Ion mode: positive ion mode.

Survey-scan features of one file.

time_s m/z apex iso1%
924 540.515 5.0e1 -
924 635.572 2.8e1 -
924 286.893 2.0e1 -
924 612.619 1.4e1 -
924 683.575 1.3e1 -
924 147.953 1.0e1 -
924 508.454 4.5e1 -
924 602.518 4.2e1 -
924 621.570 3.7e1 -
924 165.991 3.5e1 -
924 284.899 3.2e1 -
924 581.545 3.0e1 -
924 619.559 2.8e1 -
924 609.558 2.4e1 -
924 714.612 2.3e1 -
924 521.466 1.8e1 -
924 687.618 1.3e1 -
924 728.645 1.1e1 -
925 674.615 3.4e1 -
925 572.468 2.8e1 -
925 598.585 2.0e1 -
925 494.796 1.4e1 -
925 685.601 1.1e1 -
925 620.573 5.3e1 -
925 510.471 4.3e1 -
925 560.484 4.1e1 -
925 101.012 2.9e1 -
925 471.301 2.8e1 -
925 637.589 2.3e1 -
925 224.990 9.1e0 -
926 648.584 4.6e1 64
926 588.511 4.4e1 -
926 644.553 4.1e1 -
926 484.452 2.5e1 -
926 125.975 1.4e1 -
926 512.474 3.9e1 -
926 494.440 3.7e1 49
926 605.548 3.1e1 -
926 628.544 3.0e1 -
926 476.383 1.0e1 -
927 606.557 5.9e1 -
927 648.604 3.9e1 -
927 539.500 3.8e1 -
927 582.561 3.8e1 -
927 142.994 3.3e1 -
927 603.516 3.1e1 -
927 144.986 5.8e1 -
927 223.987 5.1e1 -
927 596.560 4.5e1 -
927 568.535 4.2e1 -
927 702.618 2.0e1 -
927 170.098 1.1e1 -
928 636.585 5.2e1 -
928 537.483 3.1e1 -
928 591.518 2.6e1 -
928 670.570 2.4e1 -
928 686.606 2.3e1 -
928 301.135 1.6e1 -
928 601.490 1.6e1 -
928 136.025 1.4e1 -
928 669.571 1.3e1 -
928 717.648 1.3e1 -
929 622.588 5.8e1 -
929 688.609 3.3e1 -
929 593.531 2.9e1 -
929 587.497 2.4e1 -
929 579.531 3.2e1 -
929 661.585 3.1e1 -
929 633.559 2.7e1 -
929 558.476 2.5e1 -
929 511.478 1.9e1 -
929 419.288 1.2e1 -
930 650.598 5.1e1 -
930 494.430 3.3e1 -
930 600.503 2.7e1 -
930 584.577 2.1e1 -
930 562.490 5.9e1 -
930 624.593 4.5e1 -
930 223.985 3.7e1 -
930 690.636 3.1e1 -
930 637.598 2.5e1 -
930 603.521 2.3e1 -
931 182.961 5.8e1 -
931 510.466 4.6e1 51
931 647.577 2.7e1 -
931 927.148 1.7e1 -
931 726.604 1.0e1 -
931 610.582 5.4e1 -
931 551.499 4.6e1 -
931 520.458 3.6e1 -
931 229.135 1.9e1 -
931 497.451 1.8e1 -
931 696.569 1.6e1 -
931 749.439 1.0e1 -
932 572.470 3.0e1 -
932 527.493 2.5e1 -
932 722.686 2.4e1 -
932 632.566 4.8e1 -
932 666.612 4.1e1 -
932 602.514 4.0e1 -
932 492.428 1.7e1 -
932 102.130 1.0e1 -
933 243.879 5.9e1 -
933 536.483 5.9e1 -
933 534.471 4.7e1 -
933 596.569 4.4e1 -
933 597.563 3.1e1 -
933 698.602 2.2e1 -
933 706.652 1.7e1 -
933 495.441 1.6e1 -
933 730.655 1.5e1 -
933 457.294 1.4e1 -
933 693.643 1.3e1 -
933 672.588 3.2e1 -
933 146.984 3.0e1 -
933 484.449 2.4e1 -
933 712.609 1.4e1 -
933 313.891 1.3e1 -
934 508.451 4.1e1 -
934 619.541 3.6e1 -
934 532.446 3.2e1 -
934 676.613 3.2e1 -
934 595.561 2.7e1 -
934 506.435 2.4e1 -
934 673.608 2.2e1 -
934 156.992 1.3e1 -
934 582.555 5.1e1 -
934 115.972 3.0e1 -
934 498.466 2.9e1 -
934 482.445 2.5e1 -
934 103.962 2.3e1 -
934 675.610 2.2e1 -
934 114.022 2.0e1 -
934 742.667 1.1e1 -
934 494.778 1.1e1 -
935 523.474 2.6e1 -
935 573.473 1.6e1 -
935 630.556 4.3e1 -
935 658.575 3.9e1 -
935 612.605 2.9e1 -
935 165.989 2.9e1 -
935 101.971 7.1e0 -
936 576.512 5.7e1 -
936 714.601 2.1e1 -
936 565.514 4.2e1 -
936 520.450 4.2e1 -
936 652.622 3.6e1 -
936 678.641 3.4e1 -
936 704.650 3.0e1 -
936 525.484 2.5e1 -
936 659.569 2.4e1 -
936 629.543 1.4e1 -
937 574.496 5.8e1 -
937 338.325 4.8e1 -
937 631.559 3.0e1 -
937 696.609 1.9e1 -
937 528.499 1.8e1 -
937 313.259 1.8e1 -
937 512.494 4.1e1 -
937 508.460 3.6e1 -
937 546.469 3.3e1 -
937 597.582 2.6e1 -
937 514.484 2.1e1 -
937 504.411 1.5e1 -
937 167.992 9.1e0 -
938 596.565 5.1e1 -
938 549.477 4.8e1 -
938 534.463 4.3e1 -
938 100.017 3.8e1 -
938 142.994 3.5e1 -
938 532.446 3.4e1 -
938 284.897 2.9e1 -
938 101.013 2.3e1 -
938 715.143 2.0e1 -
938 499.480 1.7e1 -
938 510.463 4.9e1 -
938 638.600 4.7e1 -
938 494.436 3.1e1 -
938 115.969 3.1e1 -
938 102.136 1.0e1 -
939 186.978 4.6e1 -
939 569.543 3.2e1 -
939 509.451 2.0e1 -
939 110.019 1.6e1 -
939 730.657 1.4e1 -
939 490.410 1.4e1 -
939 607.564 4.3e1 -
939 593.544 4.1e1 -
939 619.556 3.7e1 -
939 647.585 3.4e1 -
939 555.536 3.2e1 -
939 103.965 2.2e1 -
939 470.446 2.1e1 -
939 149.023 1.1e1 -
940 625.601 2.9e1 -
940 339.333 2.3e1 -
940 691.655 1.9e1 -
940 507.444 1.7e1 -
940 571.446 1.7e1 -
940 563.498 4.3e1 -
